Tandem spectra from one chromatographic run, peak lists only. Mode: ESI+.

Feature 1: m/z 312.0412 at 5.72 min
pic 56.936 / 11
pic 58.887 / 8
pic 72.995 / 20
pic 81.006 / 18
pic 91.005 / 60
pic 164.004 / 15
pic 170.899 / 9
pic 176.049 / 42
pic 202.015 / 16
pic 218.160 / 9
pic 221.136 / 44
pic 222.031 / 88
pic 224.989 / 17
pic 226.160 / 23
pic 230.239 / 9
pic 238.809 / 7
pic 239.159 / 35
pic 240.007 / 100
pic 243.726 / 9
pic 264.246 / 11
pic 283.904 / 7
pic 291.947 / 8

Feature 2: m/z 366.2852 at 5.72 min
pic 57.967 / 20
pic 81.053 / 29
pic 98.947 / 17
pic 100.944 / 38
pic 115.141 / 21
pic 123.058 / 25
pic 142.063 / 44
pic 148.987 / 23
pic 156.993 / 29
pic 164.152 / 18
pic 202.205 / 31
pic 204.215 / 17
pic 215.029 / 22
pic 224.798 / 24
pic 234.254 / 40
pic 245.860 / 18
pic 256.278 / 23
pic 266.012 / 24
pic 285.189 / 23
pic 324.331 / 18
pic 337.935 / 17
pic 366.287 / 100

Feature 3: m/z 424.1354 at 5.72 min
pic 57.039 / 5
pic 90.902 / 5
pic 99.006 / 100
pic 101.044 / 5
pic 102.116 / 8
pic 123.135 / 7
pic 143.121 / 4
pic 184.129 / 9
pic 219.864 / 5
pic 257.941 / 7
pic 259.752 / 5
pic 282.904 / 26
pic 287.869 / 6
pic 300.339 / 5
pic 300.724 / 4
pic 301.201 / 8
pic 310.058 / 6
pic 324.118 / 7
pic 328.109 / 9
pic 352.029 / 5
pic 355.751 / 6
pic 373.897 / 4

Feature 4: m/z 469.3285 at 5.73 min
pic 86.081 / 23
pic 102.077 / 100
pic 112.150 / 10
pic 122.994 / 11
pic 142.008 / 6
pic 168.130 / 46
pic 183.979 / 15
pic 234.127 / 9
pic 248.922 / 8
pic 268.972 / 6
pic 284.104 / 6
pic 285.915 / 6
pic 286.242 / 14
pic 290.835 / 6
pic 302.268 / 12
pic 302.992 / 5
pic 326.941 / 6
pic 329.207 / 14
pic 345.308 / 8
pic 351.178 / 5
pic 369.070 / 12
pic 408.436 / 5

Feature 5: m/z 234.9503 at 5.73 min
pic 44.957 / 5
pic 57.014 / 100
pic 62.038 / 4
pic 66.981 / 3
pic 68.998 / 6
pic 81.088 / 12
pic 82.936 / 4
pic 85.027 / 4
pic 86.077 / 23
pic 88.959 / 4
pic 90.980 / 3
pic 94.915 / 6
pic 101.019 / 5
pic 102.053 / 26
pic 109.092 / 5
pic 112.102 / 3
pic 123.097 / 20
pic 173.996 / 4
pic 174.967 / 4
pic 179.127 / 100
pic 216.890 / 4
pic 218.095 / 4

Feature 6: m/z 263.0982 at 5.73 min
pic 56.929 / 48
pic 64.904 / 52
pic 80.968 / 96
pic 82.936 / 64
pic 84.065 / 33
pic 86.032 / 35
pic 89.041 / 32
pic 90.929 / 40
pic 99.935 / 39
pic 112.973 / 50
pic 134.936 / 69
pic 183.992 / 41
pic 185.078 / 42
pic 194.897 / 79
pic 202.995 / 70
pic 207.129 / 66
pic 209.080 / 41
pic 216.960 / 33
pic 220.209 / 48
pic 221.018 / 57
pic 222.021 / 33
pic 244.994 / 100

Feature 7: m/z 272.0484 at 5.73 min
pic 57.961 / 9
pic 74.035 / 21
pic 82.979 / 6
pic 85.113 / 10
pic 90.936 / 6
pic 95.032 / 16
pic 99.052 / 6
pic 101.928 / 7
pic 120.894 / 8
pic 133.016 / 15
pic 135.984 / 8
pic 141.063 / 10
pic 142.036 / 9
pic 156.078 / 8
pic 164.148 / 42
pic 174.110 / 28
pic 202.134 / 100
pic 219.974 / 72
pic 227.917 / 8
pic 230.044 / 9
pic 247.871 / 7
pic 256.015 / 9

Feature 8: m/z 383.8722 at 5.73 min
pic 62.020 / 24
pic 91.030 / 100
pic 102.036 / 49
pic 123.118 / 54
pic 126.016 / 51
pic 143.128 / 28
pic 164.065 / 26
pic 184.070 / 50
pic 202.104 / 52
pic 203.950 / 26
pic 216.130 / 39
pic 218.994 / 24
pic 241.912 / 49
pic 242.921 / 59
pic 248.120 / 31
pic 261.121 / 26
pic 266.041 / 53
pic 284.177 / 25
pic 287.921 / 90
pic 316.017 / 77
pic 333.754 / 24
pic 356.001 / 54

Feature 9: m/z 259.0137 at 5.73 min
pic 55.051 / 10
pic 57.052 / 11
pic 58.003 / 9
pic 85.970 / 18
pic 99.078 / 11
pic 101.088 / 10
pic 110.950 / 16
pic 128.988 / 29
pic 129.892 / 10
pic 142.000 / 13
pic 146.929 / 10
pic 156.892 / 22
pic 159.049 / 93
pic 167.036 / 41
pic 175.039 / 12
pic 183.139 / 13
pic 184.881 / 18
pic 213.009 / 47
pic 215.001 / 100
pic 217.063 / 9
pic 231.034 / 14
pic 240.881 / 10

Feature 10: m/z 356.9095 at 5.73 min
pic 72.958 / 8
pic 80.913 / 10
pic 90.958 / 100
pic 99.128 / 8
pic 102.065 / 7
pic 115.106 / 4
pic 143.029 / 23
pic 156.149 / 4
pic 159.020 / 16
pic 183.957 / 4
pic 202.074 / 23
pic 216.162 / 42
pic 221.039 / 94
pic 231.011 / 7
pic 233.986 / 3
pic 250.162 / 21
pic 271.050 / 5
pic 287.062 / 11
pic 288.975 / 19
pic 299.067 / 10
pic 310.917 / 4
pic 324.277 / 4

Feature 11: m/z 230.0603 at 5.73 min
pic 54.961 / 13
pic 57.912 / 10
pic 68.897 / 11
pic 72.960 / 11
pic 81.015 / 11
pic 87.965 / 14
pic 88.952 / 42
pic 98.995 / 12
pic 100.052 / 56
pic 101.077 / 36
pic 106.953 / 11
pic 145.935 / 13
pic 148.069 / 21
pic 174.106 / 17
pic 175.919 / 9
pic 183.975 / 17
pic 186.062 / 35
pic 191.955 / 17
pic 201.985 / 100
pic 204.062 / 14
pic 211.961 / 93
pic 220.104 / 16

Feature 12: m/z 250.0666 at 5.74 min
pic 43.941 / 11
pic 54.937 / 9
pic 56.964 / 20
pic 58.018 / 31
pic 81.094 / 60
pic 84.070 / 65
pic 90.954 / 19
pic 99.060 / 65
pic 101.039 / 32
pic 102.071 / 57
pic 115.008 / 34
pic 123.036 / 48
pic 140.170 / 9
pic 144.979 / 87
pic 159.003 / 26
pic 193.998 / 18
pic 202.060 / 100
pic 204.044 / 20
pic 221.783 / 15
pic 226.845 / 20
pic 227.262 / 9
pic 231.999 / 25

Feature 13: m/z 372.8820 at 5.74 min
pic 73.061 / 23
pic 81.048 / 15
pic 90.964 / 100
pic 102.079 / 31
pic 123.147 / 33
pic 124.138 / 14
pic 143.107 / 15
pic 145.138 / 9
pic 158.944 / 29
pic 168.909 / 21
pic 192.983 / 11
pic 202.034 / 19
pic 216.108 / 21
pic 236.901 / 9
pic 246.188 / 16
pic 250.016 / 9
pic 268.916 / 8
pic 285.027 / 26
pic 286.998 / 30
pic 304.904 / 15
pic 322.998 / 9
pic 356.939 / 10

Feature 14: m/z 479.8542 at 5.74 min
pic 90.939 / 27
pic 216.110 / 19
pic 225.088 / 19
pic 225.809 / 19
pic 226.220 / 13
pic 227.050 / 21
pic 228.865 / 12
pic 275.877 / 100
pic 287.854 / 11
pic 291.136 / 12
pic 297.149 / 12
pic 299.010 / 21
pic 315.689 / 12
pic 335.385 / 14
pic 343.668 / 14
pic 355.875 / 24
pic 356.826 / 15
pic 357.136 / 14
pic 383.937 / 41
pic 412.024 / 17
pic 441.668 / 18
pic 479.849 / 14

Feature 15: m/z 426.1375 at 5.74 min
pic 84.017 / 14
pic 90.946 / 39
pic 100.089 / 17
pic 100.952 / 34
pic 123.072 / 39
pic 184.153 / 25
pic 201.942 / 20
pic 210.234 / 21
pic 220.827 / 16
pic 221.809 / 32
pic 229.057 / 100
pic 240.000 / 17
pic 243.949 / 26
pic 270.989 / 72
pic 281.707 / 15
pic 285.027 / 90
pic 289.753 / 16
pic 290.154 / 19
pic 329.916 / 22
pic 349.106 / 54
pic 357.924 / 26
pic 385.219 / 15

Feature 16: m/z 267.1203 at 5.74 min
pic 56.922 / 43
pic 68.995 / 15
pic 80.919 / 34
pic 83.014 / 29
pic 84.922 / 100
pic 90.998 / 15
pic 95.023 / 24
pic 97.045 / 14
pic 98.946 / 38
pic 109.099 / 17
pic 123.029 / 18
pic 149.011 / 21
pic 189.062 / 33
pic 198.864 / 26
pic 206.760 / 14
pic 209.030 / 16
pic 222.907 / 15
pic 225.087 / 29
pic 226.085 / 30
pic 244.031 / 65
pic 248.858 / 26
pic 249.223 / 14

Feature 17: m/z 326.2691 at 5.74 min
pic 56.894 / 73
pic 71.010 / 84
pic 86.961 / 30
pic 87.939 / 57
pic 89.033 / 58
pic 120.994 / 100
pic 142.012 / 30
pic 147.068 / 75
pic 163.989 / 69
pic 164.964 / 58
pic 175.134 / 34
pic 182.035 / 28
pic 183.131 / 95
pic 185.021 / 100
pic 202.035 / 34
pic 202.801 / 27
pic 232.886 / 38
pic 234.080 / 35
pic 238.114 / 37
pic 238.999 / 33
pic 298.118 / 28
pic 308.148 / 37

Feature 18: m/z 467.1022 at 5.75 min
pic 81.056 / 35
pic 90.954 / 31
pic 102.057 / 15
pic 134.973 / 26
pic 156.861 / 15
pic 166.115 / 23
pic 183.929 / 17
pic 262.878 / 40
pic 271.203 / 19
pic 273.004 / 23
pic 285.074 / 32
pic 330.938 / 100
pic 335.160 / 23
pic 338.724 / 24
pic 348.923 / 20
pic 352.802 / 18
pic 361.826 / 22
pic 385.455 / 20
pic 387.211 / 14
pic 398.690 / 22
pic 399.039 / 14
pic 416.740 / 17

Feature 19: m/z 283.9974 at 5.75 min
pic 54.955 / 17
pic 55.980 / 4
pic 56.952 / 5
pic 68.983 / 3
pic 71.028 / 2
pic 81.086 / 3
pic 84.115 / 10
pic 88.068 / 43
pic 89.093 / 27
pic 101.992 / 3
pic 122.902 / 4
pic 142.100 / 98
pic 143.065 / 100
pic 145.002 / 9
pic 164.116 / 8
pic 166.022 / 3
pic 184.157 / 3
pic 202.225 / 9
pic 203.098 / 3
pic 217.134 / 2
pic 242.040 / 4
pic 266.005 / 5

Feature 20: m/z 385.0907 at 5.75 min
pic 72.981 / 16
pic 80.949 / 11
pic 91.031 / 19
pic 99.057 / 8
pic 102.078 / 98
pic 123.082 / 30
pic 149.032 / 19
pic 167.048 / 18
pic 184.185 / 23
pic 193.118 / 10
pic 202.129 / 33
pic 221.071 / 39
pic 225.043 / 100
pic 227.040 / 20
pic 239.014 / 46
pic 284.150 / 11
pic 285.205 / 16
pic 295.064 / 18
pic 299.098 / 28
pic 302.213 / 7
pic 334.650 / 38
pic 335.171 / 19

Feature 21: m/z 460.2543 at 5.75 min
pic 81.056 / 6
pic 102.116 / 15
pic 123.099 / 38
pic 149.053 / 10
pic 149.989 / 5
pic 158.990 / 14
pic 167.074 / 11
pic 176.117 / 5
pic 216.087 / 100
pic 220.954 / 6
pic 222.004 / 7
pic 224.817 / 5
pic 225.135 / 8
pic 226.064 / 11
pic 239.006 / 10
pic 240.179 / 8
pic 242.133 / 6
pic 246.106 / 82
pic 296.025 / 5
pic 300.054 / 11
pic 320.161 / 12
pic 360.120 / 36

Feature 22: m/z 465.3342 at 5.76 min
pic 73.971 / 17
pic 81.009 / 36
pic 90.949 / 24
pic 102.045 / 22
pic 123.042 / 19
pic 149.148 / 22
pic 167.851 / 18
pic 265.280 / 14
pic 286.699 / 28
pic 314.144 / 14
pic 327.090 / 20
pic 335.028 / 18
pic 335.658 / 30
pic 343.175 / 18
pic 344.154 / 42
pic 359.974 / 26
pic 360.979 / 100
pic 362.107 / 92
pic 369.806 / 14
pic 411.019 / 17
pic 414.807 / 15
pic 431.980 / 47

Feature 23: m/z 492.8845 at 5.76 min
pic 90.912 / 15
pic 123.101 / 6
pic 184.212 / 3
pic 201.950 / 3
pic 202.955 / 4
pic 216.172 / 4
pic 217.075 / 4
pic 220.912 / 35
pic 226.987 / 5
pic 231.012 / 5
pic 284.147 / 4
pic 288.953 / 100
pic 298.996 / 4
pic 306.792 / 4
pic 324.715 / 3
pic 356.671 / 7
pic 366.824 / 5
pic 375.084 / 3
pic 377.425 / 3
pic 385.225 / 4
pic 393.050 / 3
pic 396.826 / 3

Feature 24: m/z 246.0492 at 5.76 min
pic 54.948 / 13
pic 68.995 / 48
pic 73.103 / 25
pic 84.060 / 44
pic 98.868 / 45
pic 100.976 / 25
pic 102.127 / 100
pic 110.969 / 11
pic 115.065 / 92
pic 123.093 / 11
pic 144.987 / 21
pic 146.113 / 27
pic 162.017 / 24
pic 164.082 / 63
pic 188.912 / 16
pic 189.229 / 13
pic 202.097 / 18
pic 204.005 / 62
pic 204.931 / 19
pic 218.034 / 18
pic 221.994 / 22
pic 222.974 / 21

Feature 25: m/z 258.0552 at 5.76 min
pic 55.028 / 5
pic 56.944 / 8
pic 58.023 / 55
pic 69.020 / 4
pic 84.005 / 5
pic 84.960 / 6
pic 101.089 / 12
pic 102.046 / 11
pic 103.942 / 5
pic 107.068 / 9
pic 123.068 / 19
pic 157.966 / 33
pic 174.118 / 16
pic 175.989 / 11
pic 184.077 / 6
pic 186.032 / 9
pic 202.079 / 23
pic 212.067 / 27
pic 213.881 / 13
pic 215.991 / 5
pic 230.068 / 100
pic 248.209 / 5

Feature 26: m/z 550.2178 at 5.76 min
pic 151.023 / 24
pic 167.013 / 44
pic 220.934 / 48
pic 222.074 / 62
pic 223.001 / 87
pic 225.043 / 42
pic 225.977 / 42
pic 227.007 / 59
pic 228.046 / 27
pic 239.054 / 100
pic 240.032 / 81
pic 241.026 / 86
pic 241.945 / 28
pic 294.937 / 26
pic 296.151 / 27
pic 297.123 / 62
pic 299.987 / 47
pic 301.006 / 39
pic 356.256 / 27
pic 370.170 / 45
pic 371.062 / 39
pic 372.039 / 96

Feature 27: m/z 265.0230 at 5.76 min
pic 56.948 / 24
pic 62.011 / 18
pic 80.954 / 50
pic 84.007 / 19
pic 85.078 / 15
pic 95.052 / 16
pic 98.983 / 33
pic 102.058 / 100
pic 123.086 / 43
pic 134.931 / 17
pic 143.041 / 20
pic 144.950 / 58
pic 146.101 / 15
pic 158.907 / 28
pic 162.979 / 21
pic 184.141 / 18
pic 193.160 / 16
pic 196.932 / 20
pic 202.200 / 33
pic 215.097 / 26
pic 222.061 / 15
pic 223.034 / 48

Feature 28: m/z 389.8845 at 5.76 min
pic 80.954 / 17
pic 90.920 / 100
pic 102.127 / 41
pic 123.084 / 17
pic 143.812 / 12
pic 145.063 / 15
pic 158.994 / 18
pic 164.016 / 23
pic 184.054 / 23
pic 185.030 / 14
pic 189.050 / 12
pic 202.014 / 37
pic 216.044 / 13
pic 225.922 / 39
pic 230.915 / 15
pic 248.828 / 30
pic 249.138 / 14
pic 253.953 / 16
pic 266.822 / 23
pic 275.806 / 35
pic 285.134 / 13
pic 317.908 / 14

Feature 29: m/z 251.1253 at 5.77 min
pic 56.954 / 7
pic 58.951 / 100
pic 68.964 / 2
pic 81.002 / 4
pic 84.902 / 2
pic 95.093 / 9
pic 98.993 / 24
pic 102.026 / 2
pic 104.982 / 3
pic 120.072 / 5
pic 121.107 / 3
pic 135.156 / 3
pic 149.014 / 23
pic 151.996 / 2
pic 153.158 / 5
pic 163.030 / 3
pic 191.086 / 6
pic 209.076 / 3
pic 223.092 / 6
pic 227.945 / 2
pic 233.109 / 9
pic 240.989 / 3

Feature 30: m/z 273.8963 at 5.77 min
pic 74.096 / 8
pic 85.049 / 8
pic 88.017 / 8
pic 90.918 / 12
pic 98.976 / 13
pic 121.010 / 8
pic 126.932 / 8
pic 132.904 / 10
pic 141.125 / 8
pic 142.036 / 20
pic 163.938 / 23
pic 174.081 / 16
pic 180.917 / 6
pic 202.035 / 100
pic 211.822 / 7
pic 213.914 / 6
pic 215.050 / 7
pic 220.038 / 67
pic 229.858 / 7
pic 233.079 / 8
pic 246.072 / 6
pic 262.118 / 6

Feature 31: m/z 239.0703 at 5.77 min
pic 57.037 / 20
pic 59.075 / 9
pic 66.967 / 7
pic 69.051 / 11
pic 71.076 / 7
pic 73.021 / 29
pic 80.993 / 17
pic 82.963 / 8
pic 89.060 / 50
pic 90.959 / 100
pic 95.091 / 8
pic 99.047 / 6
pic 104.980 / 29
pic 109.097 / 8
pic 119.145 / 10
pic 123.097 / 14
pic 133.046 / 10
pic 160.996 / 7
pic 162.898 / 7
pic 171.004 / 10
pic 182.991 / 9
pic 221.144 / 74

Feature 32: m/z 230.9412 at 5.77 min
pic 55.021 / 20
pic 57.027 / 19
pic 80.971 / 25
pic 82.941 / 23
pic 84.949 / 18
pic 86.120 / 24
pic 104.879 / 15
pic 128.006 / 15
pic 128.947 / 15
pic 145.069 / 17
pic 156.922 / 25
pic 158.969 / 18
pic 167.000 / 34
pic 170.868 / 14
pic 175.017 / 29
pic 175.855 / 13
pic 182.050 / 14
pic 182.963 / 28
pic 203.038 / 43
pic 211.847 / 15
pic 213.031 / 100
pic 213.918 / 13

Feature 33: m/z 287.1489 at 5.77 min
pic 54.947 / 38
pic 56.980 / 18
pic 64.909 / 14
pic 69.016 / 54
pic 81.005 / 20
pic 83.003 / 100
pic 90.916 / 56
pic 95.059 / 17
pic 98.986 / 86
pic 111.149 / 45
pic 143.086 / 16
pic 151.061 / 22
pic 158.948 / 34
pic 160.973 / 21
pic 161.981 / 29
pic 166.948 / 46
pic 184.836 / 18
pic 208.989 / 14
pic 213.162 / 16
pic 215.000 / 51
pic 218.944 / 21
pic 269.011 / 19

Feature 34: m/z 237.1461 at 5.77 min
pic 56.982 / 32
pic 58.924 / 52
pic 83.016 / 23
pic 89.024 / 37
pic 90.926 / 100
pic 93.131 / 20
pic 95.033 / 46
pic 97.003 / 23
pic 107.040 / 16
pic 135.057 / 16
pic 145.052 / 17
pic 149.059 / 28
pic 161.086 / 18
pic 168.971 / 23
pic 170.008 / 22
pic 175.125 / 25
pic 177.008 / 26
pic 179.052 / 20
pic 191.018 / 16
pic 213.893 / 30
pic 219.169 / 20
pic 219.824 / 23

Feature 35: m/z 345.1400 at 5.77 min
pic 81.046 / 3
pic 102.114 / 8
pic 123.047 / 3
pic 202.041 / 2
pic 204.072 / 31
pic 222.087 / 100

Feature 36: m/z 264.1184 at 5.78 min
pic 56.964 / 3
pic 81.073 / 5
pic 86.970 / 2
pic 101.980 / 9
pic 123.053 / 9
pic 143.038 / 4
pic 144.083 / 6
pic 164.104 / 3
pic 202.222 / 4
pic 204.015 / 57
pic 206.034 / 6
pic 219.849 / 2
pic 220.184 / 2
pic 220.967 / 6
pic 222.040 / 100
pic 246.029 / 6
pic 247.041 / 5

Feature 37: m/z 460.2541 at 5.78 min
pic 72.976 / 32
pic 90.954 / 23
pic 102.110 / 41
pic 123.024 / 68
pic 124.116 / 32
pic 149.035 / 62
pic 151.019 / 46
pic 167.004 / 45
pic 216.040 / 100
pic 217.114 / 86
pic 220.941 / 25
pic 223.072 / 39
pic 224.926 / 62
pic 226.163 / 31
pic 227.088 / 86
pic 239.107 / 61
pic 241.008 / 43
pic 246.201 / 71
pic 247.092 / 72
pic 299.105 / 33
pic 301.047 / 57
pic 361.271 / 24

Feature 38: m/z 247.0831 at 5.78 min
pic 54.903 / 8
pic 56.950 / 6
pic 80.938 / 6
pic 102.142 / 12
pic 103.036 / 6
pic 109.070 / 9
pic 115.058 / 7
pic 121.031 / 14
pic 123.146 / 10
pic 144.922 / 6
pic 147.115 / 7
pic 149.065 / 7
pic 163.069 / 6
pic 177.094 / 7
pic 187.071 / 5
pic 189.061 / 7
pic 200.873 / 9
pic 204.134 / 8
pic 205.062 / 11
pic 219.153 / 10
pic 224.069 / 100
pic 229.255 / 14

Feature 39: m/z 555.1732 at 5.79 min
pic 91.030 / 28
pic 123.060 / 22
pic 140.034 / 28
pic 158.887 / 23
pic 166.012 / 20
pic 202.174 / 33
pic 216.053 / 67
pic 221.049 / 22
pic 223.028 / 44
pic 224.083 / 19
pic 239.083 / 22
pic 240.922 / 37
pic 258.206 / 31
pic 285.230 / 17
pic 298.225 / 100
pic 298.726 / 18
pic 301.938 / 28
pic 341.177 / 25
pic 351.074 / 20
pic 356.103 / 33
pic 423.302 / 51
pic 436.889 / 22

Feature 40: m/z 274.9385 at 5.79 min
pic 57.018 / 18
pic 62.990 / 7
pic 80.944 / 100
pic 86.030 / 11
pic 89.035 / 8
pic 90.956 / 35
pic 121.085 / 9
pic 122.995 / 13
pic 131.036 / 7
pic 133.123 / 7
pic 149.104 / 9
pic 161.077 / 9
pic 175.032 / 8
pic 186.986 / 8
pic 188.793 / 9
pic 191.185 / 7
pic 203.053 / 12
pic 216.928 / 14
pic 220.979 / 7
pic 246.931 / 66
pic 255.044 / 8
pic 257.176 / 24

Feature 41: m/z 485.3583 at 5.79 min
pic 102.074 / 74
pic 123.030 / 16
pic 183.905 / 42
pic 185.076 / 100
pic 191.196 / 12
pic 216.212 / 14
pic 220.994 / 11
pic 224.828 / 12
pic 238.163 / 8
pic 302.884 / 14
pic 303.861 / 14
pic 316.169 / 10
pic 321.135 / 17
pic 325.007 / 9
pic 346.336 / 10
pic 364.137 / 11
pic 376.247 / 10
pic 385.277 / 13
pic 386.165 / 12
pic 387.333 / 33
pic 426.153 / 8
pic 427.231 / 13

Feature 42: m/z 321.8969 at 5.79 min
pic 57.971 / 9
pic 81.001 / 13
pic 84.116 / 11
pic 90.984 / 100
pic 99.047 / 19
pic 102.122 / 48
pic 119.929 / 8
pic 142.093 / 11
pic 143.003 / 29
pic 144.897 / 9
pic 158.995 / 15
pic 163.913 / 50
pic 185.915 / 10
pic 193.025 / 21
pic 202.005 / 36
pic 208.943 / 19
pic 215.926 / 10
pic 216.246 / 9
pic 225.893 / 55
pic 260.020 / 22
pic 275.938 / 14
pic 283.937 / 8

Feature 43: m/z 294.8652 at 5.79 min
pic 73.051 / 23
pic 81.088 / 8
pic 84.032 / 4
pic 90.956 / 85
pic 99.030 / 2
pic 102.040 / 11
pic 123.025 / 13
pic 143.084 / 6
pic 145.035 / 5
pic 158.904 / 23
pic 165.046 / 2
pic 202.103 / 12
pic 216.124 / 9
pic 224.979 / 100
pic 227.045 / 19

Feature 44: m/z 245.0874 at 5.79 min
pic 54.970 / 10
pic 80.975 / 3
pic 83.068 / 6
pic 84.101 / 18
pic 84.946 / 4
pic 87.033 / 4
pic 99.009 / 8
pic 100.083 / 4
pic 102.014 / 6
pic 126.042 / 8
pic 140.049 / 3
pic 144.979 / 15
pic 160.994 / 3
pic 163.045 / 4
pic 165.128 / 5
pic 165.953 / 4
pic 173.934 / 3
pic 202.131 / 9
pic 204.070 / 100
pic 216.837 / 4
pic 222.077 / 67
pic 227.062 / 5

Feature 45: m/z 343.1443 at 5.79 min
pic 72.955 / 2
pic 80.984 / 9
pic 91.031 / 6
pic 98.999 / 2
pic 102.029 / 5
pic 105.045 / 3
pic 123.062 / 7
pic 143.089 / 5
pic 144.957 / 2
pic 163.005 / 4
pic 184.070 / 2
pic 202.076 / 53
pic 216.083 / 2
pic 220.077 / 100
pic 274.916 / 3
pic 343.143 / 22

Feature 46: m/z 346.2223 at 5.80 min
pic 80.874 / 13
pic 87.979 / 5
pic 90.984 / 8
pic 100.098 / 12
pic 102.071 / 41
pic 103.041 / 12
pic 124.043 / 9
pic 142.060 / 9
pic 142.957 / 16
pic 145.051 / 7
pic 159.042 / 4
pic 204.111 / 5
pic 206.050 / 11
pic 211.026 / 5
pic 222.085 / 11
pic 223.180 / 6
pic 224.006 / 100
pic 245.907 / 9
pic 246.282 / 4
pic 247.156 / 19
pic 291.027 / 12
pic 329.191 / 4

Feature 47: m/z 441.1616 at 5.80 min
pic 57.936 / 5
pic 80.947 / 3
pic 84.012 / 3
pic 90.943 / 8
pic 99.021 / 100
pic 102.089 / 23
pic 123.132 / 4
pic 140.168 / 9
pic 158.834 / 9
pic 168.970 / 13
pic 184.121 / 11
pic 226.839 / 3
pic 258.292 / 3
pic 301.241 / 3
pic 305.157 / 3
pic 314.863 / 4
pic 315.187 / 4
pic 332.908 / 2
pic 341.171 / 13
pic 352.109 / 43
pic 352.664 / 2
pic 372.797 / 5

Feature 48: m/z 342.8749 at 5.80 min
pic 72.962 / 12
pic 80.930 / 16
pic 84.065 / 10
pic 88.949 / 9
pic 90.954 / 53
pic 123.075 / 27
pic 133.050 / 9
pic 144.043 / 28
pic 145.017 / 10
pic 158.913 / 18
pic 163.922 / 25
pic 202.127 / 38
pic 203.001 / 100
pic 208.898 / 9
pic 216.148 / 13
pic 220.024 / 41
pic 221.123 / 54
pic 225.824 / 38
pic 248.764 / 10
pic 275.712 / 22
pic 326.152 / 9
pic 326.956 / 10

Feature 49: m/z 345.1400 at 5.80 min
pic 61.934 / 9
pic 81.034 / 5
pic 91.010 / 2
pic 99.060 / 3
pic 101.029 / 2
pic 102.063 / 100
pic 123.128 / 29
pic 128.091 / 3
pic 145.084 / 13
pic 184.140 / 6
pic 188.041 / 3
pic 188.969 / 7
pic 202.032 / 3
pic 204.032 / 4
pic 204.977 / 7
pic 206.074 / 17
pic 209.984 / 3
pic 222.083 / 12
pic 223.014 / 17
pic 246.106 / 76
pic 317.972 / 2

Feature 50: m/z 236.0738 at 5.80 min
pic 56.928 / 100
pic 58.020 / 39
pic 62.057 / 8
pic 78.974 / 8
pic 80.909 / 7
pic 95.023 / 33
pic 102.131 / 25
pic 102.984 / 10
pic 105.114 / 10
pic 107.024 / 9
pic 123.050 / 19
pic 140.915 / 27
pic 158.951 / 7
pic 162.172 / 8
pic 163.855 / 8
pic 176.065 / 13
pic 179.168 / 23
pic 179.842 / 10
pic 180.152 / 62
pic 212.900 / 12
pic 217.937 / 16
pic 219.057 / 68

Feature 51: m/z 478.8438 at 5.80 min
pic 80.901 / 44
pic 83.034 / 15
pic 90.913 / 34
pic 102.112 / 16
pic 158.848 / 26
pic 167.111 / 13
pic 216.900 / 100
pic 221.162 / 13
pic 222.900 / 18
pic 225.041 / 13
pic 226.746 / 26
pic 227.056 / 30
pic 241.063 / 17
pic 274.973 / 17
pic 284.941 / 14
pic 298.086 / 14
pic 301.117 / 36
pic 302.111 / 13
pic 306.851 / 13
pic 314.867 / 13
pic 342.769 / 27
pic 372.161 / 13

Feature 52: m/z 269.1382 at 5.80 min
pic 54.954 / 40
pic 57.909 / 8
pic 70.925 / 10
pic 80.971 / 8
pic 83.014 / 7
pic 88.952 / 12
pic 99.065 / 100
pic 100.013 / 38
pic 121.163 / 8
pic 123.087 / 6
pic 133.983 / 40
pic 138.067 / 10
pic 142.898 / 6
pic 158.050 / 39
pic 163.963 / 87
pic 189.063 / 7
pic 189.911 / 6
pic 197.098 / 7
pic 197.870 / 8
pic 209.824 / 8
pic 228.097 / 8
pic 241.847 / 6

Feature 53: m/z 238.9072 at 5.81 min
pic 54.979 / 7
pic 56.918 / 10
pic 58.970 / 11
pic 72.992 / 48
pic 80.975 / 10
pic 88.990 / 52
pic 90.984 / 100
pic 95.014 / 9
pic 105.003 / 35
pic 109.026 / 14
pic 111.142 / 8
pic 123.139 / 16
pic 125.115 / 8
pic 133.160 / 15
pic 137.069 / 10
pic 160.999 / 7
pic 162.909 / 17
pic 165.119 / 9
pic 170.941 / 16
pic 192.902 / 8
pic 211.015 / 12
pic 221.100 / 95

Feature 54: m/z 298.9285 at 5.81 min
pic 54.974 / 24
pic 56.987 / 48
pic 80.987 / 55
pic 82.999 / 22
pic 83.961 / 15
pic 90.958 / 29
pic 105.023 / 27
pic 162.895 / 15
pic 163.874 / 17
pic 168.910 / 17
pic 184.872 / 19
pic 202.009 / 22
pic 213.171 / 28
pic 229.085 / 15
pic 230.886 / 100
pic 239.947 / 15
pic 240.941 / 22
pic 249.055 / 24
pic 270.823 / 45
pic 271.233 / 21
pic 281.040 / 78
pic 282.911 / 17

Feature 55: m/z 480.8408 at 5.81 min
pic 80.923 / 33
pic 90.999 / 54
pic 158.918 / 46
pic 216.792 / 83
pic 217.208 / 37
pic 218.822 / 42
pic 219.149 / 31
pic 227.006 / 59
pic 228.081 / 32
pic 230.787 / 48
pic 264.913 / 29
pic 270.975 / 45
pic 277.046 / 100
pic 299.250 / 32
pic 315.019 / 35
pic 344.807 / 38
pic 362.958 / 33
pic 372.016 / 30
pic 372.877 / 23
pic 394.910 / 22
pic 410.902 / 28
pic 412.899 / 47

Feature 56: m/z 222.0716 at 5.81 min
pic 54.906 / 3
pic 58.952 / 3
pic 68.970 / 3
pic 73.012 / 22
pic 74.995 / 8
pic 81.013 / 3
pic 89.044 / 4
pic 91.083 / 22
pic 92.037 / 5
pic 93.082 / 10
pic 95.034 / 4
pic 96.929 / 3
pic 100.081 / 3
pic 125.008 / 3
pic 135.053 / 4
pic 148.950 / 100
pic 163.025 / 4
pic 177.134 / 10
pic 178.992 / 5
pic 187.080 / 3
pic 205.003 / 23
pic 208.945 / 8

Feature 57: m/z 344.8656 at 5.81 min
pic 80.927 / 7
pic 82.871 / 5
pic 90.983 / 8
pic 102.030 / 8
pic 140.906 / 4
pic 202.024 / 2
pic 204.005 / 31
pic 208.965 / 3
pic 220.081 / 2
pic 222.082 / 100
pic 276.983 / 3
pic 287.030 / 4

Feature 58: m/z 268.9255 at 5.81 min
pic 54.918 / 27
pic 56.995 / 3
pic 81.074 / 8
pic 83.022 / 3
pic 98.981 / 100
pic 142.931 / 4
pic 188.993 / 9
pic 241.001 / 3

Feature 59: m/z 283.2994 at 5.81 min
pic 54.970 / 10
pic 88.073 / 37
pic 142.086 / 100

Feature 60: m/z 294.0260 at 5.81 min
pic 57.001 / 16
pic 57.944 / 15
pic 58.970 / 12
pic 81.036 / 41
pic 90.908 / 42
pic 101.003 / 26
pic 102.103 / 96
pic 103.040 / 12
pic 123.063 / 31
pic 144.950 / 22
pic 156.984 / 29
pic 161.056 / 32
pic 163.831 / 76
pic 164.141 / 100
pic 181.877 / 12
pic 193.039 / 18
pic 202.049 / 47
pic 203.132 / 16
pic 204.013 / 16
pic 225.969 / 52
pic 238.179 / 19
pic 258.249 / 11

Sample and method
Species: Homo sapiens
MS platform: Orbitrap Eclipse
Method: MS/MS in quadrupole linear ion trap
Material: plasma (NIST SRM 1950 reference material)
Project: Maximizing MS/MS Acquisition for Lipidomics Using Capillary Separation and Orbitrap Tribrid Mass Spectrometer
